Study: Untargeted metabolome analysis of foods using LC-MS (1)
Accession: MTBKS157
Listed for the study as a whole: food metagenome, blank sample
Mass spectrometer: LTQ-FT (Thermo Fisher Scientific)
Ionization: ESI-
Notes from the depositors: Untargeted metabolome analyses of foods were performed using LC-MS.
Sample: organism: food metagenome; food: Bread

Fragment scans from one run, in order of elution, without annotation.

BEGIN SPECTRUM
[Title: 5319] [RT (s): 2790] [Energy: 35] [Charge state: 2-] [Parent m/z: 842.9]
productMz = 819.1 height = 999
productMz = 775.1 height = 907
productMz = 834.1 height = 844
productMz = 790.5 height = 623
productMz = 828.1 height = 519
productMz = 799.7 height = 390
productMz = 825.1 height = 237
productMz = 812.0 height = 198
productMz = 717.7 height = 182
productMz = 791.1 height = 178
productMz = 812.7 height = 102
productMz = 1563.7 height = 100
productMz = 760.1 height = 81
productMz = 803.3 height = 66
productMz = 676.4 height = 56
productMz = 731.7 height = 55
productMz = 612.5 height = 51
productMz = 1564.7 height = 48
productMz = 743.9 height = 41
END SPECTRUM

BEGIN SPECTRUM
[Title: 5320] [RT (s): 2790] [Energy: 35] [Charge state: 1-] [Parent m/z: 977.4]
productMz = 959.4 height = 999
productMz = 635.4 height = 380
productMz = 491.4 height = 355
productMz = 653.4 height = 354
productMz = 797.4 height = 315
productMz = 815.5 height = 288
productMz = 473.4 height = 164
productMz = 329.3 height = 101
productMz = 960.5 height = 78
productMz = 941.3 height = 61
productMz = 293.2 height = 58
productMz = 383.2 height = 46
productMz = 961.8 height = 42
END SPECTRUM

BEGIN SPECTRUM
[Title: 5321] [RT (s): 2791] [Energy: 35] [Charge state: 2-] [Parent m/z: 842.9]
productMz = 834.2 height = 999
productMz = 775.3 height = 546
productMz = 790.6 height = 409
productMz = 819.6 height = 357
productMz = 818.9 height = 205
productMz = 828.0 height = 178
productMz = 828.7 height = 125
productMz = 800.1 height = 110
productMz = 825.3 height = 105
productMz = 812.0 height = 102
productMz = 799.5 height = 86
productMz = 812.7 height = 72
productMz = 760.2 height = 57
productMz = 791.6 height = 54
productMz = 676.7 height = 51
productMz = 821.2 height = 50
productMz = 784.3 height = 46
productMz = 1564.7 height = 44
productMz = 717.4 height = 43
END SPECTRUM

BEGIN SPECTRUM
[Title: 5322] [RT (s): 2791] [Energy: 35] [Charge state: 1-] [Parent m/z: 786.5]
productMz = 699.4 height = 999
productMz = 417.3 height = 84
productMz = 283.3 height = 68
productMz = 419.3 height = 59
END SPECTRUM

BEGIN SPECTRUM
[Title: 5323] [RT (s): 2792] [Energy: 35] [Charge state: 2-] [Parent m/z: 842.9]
productMz = 834.2 height = 999
productMz = 819.3 height = 228
productMz = 775.2 height = 173
productMz = 790.7 height = 153
productMz = 828.2 height = 150
productMz = 799.8 height = 106
productMz = 812.3 height = 69
productMz = 820.1 height = 58
productMz = 825.2 height = 48
productMz = 776.0 height = 45
END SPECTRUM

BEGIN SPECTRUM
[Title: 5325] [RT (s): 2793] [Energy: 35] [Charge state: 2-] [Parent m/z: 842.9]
productMz = 819.2 height = 999
productMz = 834.0 height = 928
productMz = 790.6 height = 785
productMz = 774.9 height = 624
productMz = 827.9 height = 407
productMz = 775.5 height = 320
productMz = 825.0 height = 278
productMz = 812.2 height = 270
productMz = 799.7 height = 259
productMz = 828.6 height = 158
productMz = 760.3 height = 132
productMz = 717.7 height = 117
productMz = 803.3 height = 107
productMz = 1563.6 height = 101
productMz = 676.5 height = 100
productMz = 821.1 height = 90
productMz = 805.9 height = 79
productMz = 1435.5 height = 71
productMz = 783.9 height = 70
productMz = 731.7 height = 63
productMz = 1564.6 height = 59
productMz = 612.5 height = 52
productMz = 1581.7 height = 44
productMz = 1225.6 height = 42
productMz = 781.4 height = 41
productMz = 753.2 height = 40
END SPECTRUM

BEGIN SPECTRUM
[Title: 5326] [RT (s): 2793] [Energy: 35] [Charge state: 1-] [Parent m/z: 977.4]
productMz = 959.4 height = 999
productMz = 635.3 height = 361
productMz = 491.4 height = 356
productMz = 653.4 height = 300
productMz = 797.6 height = 285
productMz = 815.5 height = 249
productMz = 473.4 height = 237
productMz = 960.4 height = 141
productMz = 293.3 height = 72
productMz = 329.2 height = 62
productMz = 383.1 height = 52
productMz = 617.4 height = 45
productMz = 796.9 height = 43
END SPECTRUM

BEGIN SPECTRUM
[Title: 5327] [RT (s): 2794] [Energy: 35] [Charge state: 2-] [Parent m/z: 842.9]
productMz = 834.1 height = 999
productMz = 819.3 height = 448
productMz = 775.2 height = 432
productMz = 790.8 height = 418
productMz = 828.2 height = 311
productMz = 799.8 height = 199
productMz = 825.2 height = 156
productMz = 812.6 height = 79
productMz = 776.1 height = 74
productMz = 811.9 height = 53
productMz = 717.7 height = 52
productMz = 791.6 height = 50
productMz = 1563.6 height = 48
productMz = 781.8 height = 45
productMz = 820.0 height = 42
productMz = 760.3 height = 40
productMz = 731.9 height = 40
END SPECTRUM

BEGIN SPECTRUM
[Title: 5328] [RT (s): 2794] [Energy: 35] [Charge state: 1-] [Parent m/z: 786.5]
productMz = 699.5 height = 999
productMz = 419.2 height = 84
productMz = 417.4 height = 60
productMz = 281.2 height = 46
productMz = 283.4 height = 46
productMz = 415.3 height = 43
END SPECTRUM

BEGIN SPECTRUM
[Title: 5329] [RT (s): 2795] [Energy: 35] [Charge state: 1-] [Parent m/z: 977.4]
productMz = 960.4 height = 999
productMz = 959.4 height = 744
productMz = 636.5 height = 385
productMz = 797.6 height = 371
productMz = 492.3 height = 331
productMz = 635.5 height = 301
productMz = 491.3 height = 278
productMz = 653.5 height = 274
productMz = 798.6 height = 266
productMz = 816.5 height = 169
productMz = 866.8 height = 155
productMz = 474.4 height = 149
productMz = 473.3 height = 144
productMz = 815.5 height = 139
productMz = 957.1 height = 134
productMz = 293.6 height = 110
productMz = 654.5 height = 103
productMz = 955.3 height = 67
productMz = 799.3 height = 64
productMz = 779.1 height = 60
productMz = 617.4 height = 50
END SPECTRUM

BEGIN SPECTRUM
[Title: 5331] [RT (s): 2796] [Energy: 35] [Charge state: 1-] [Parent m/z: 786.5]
productMz = 699.5 height = 999
productMz = 419.4 height = 126
productMz = 417.4 height = 90
productMz = 281.2 height = 79
productMz = 764.1 height = 68
productMz = 283.4 height = 66
END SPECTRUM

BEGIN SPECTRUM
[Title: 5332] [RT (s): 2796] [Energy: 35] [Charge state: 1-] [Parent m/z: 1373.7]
productMz = 1258.6 height = 999
productMz = 1356.7 height = 203
productMz = 1355.6 height = 201
productMz = 1331.6 height = 179
productMz = 1133.6 height = 143
productMz = 1087.5 height = 122
productMz = 915.5 height = 93
productMz = 1241.6 height = 88
productMz = 1216.5 height = 87
productMz = 1214.6 height = 60
productMz = 1240.8 height = 56
END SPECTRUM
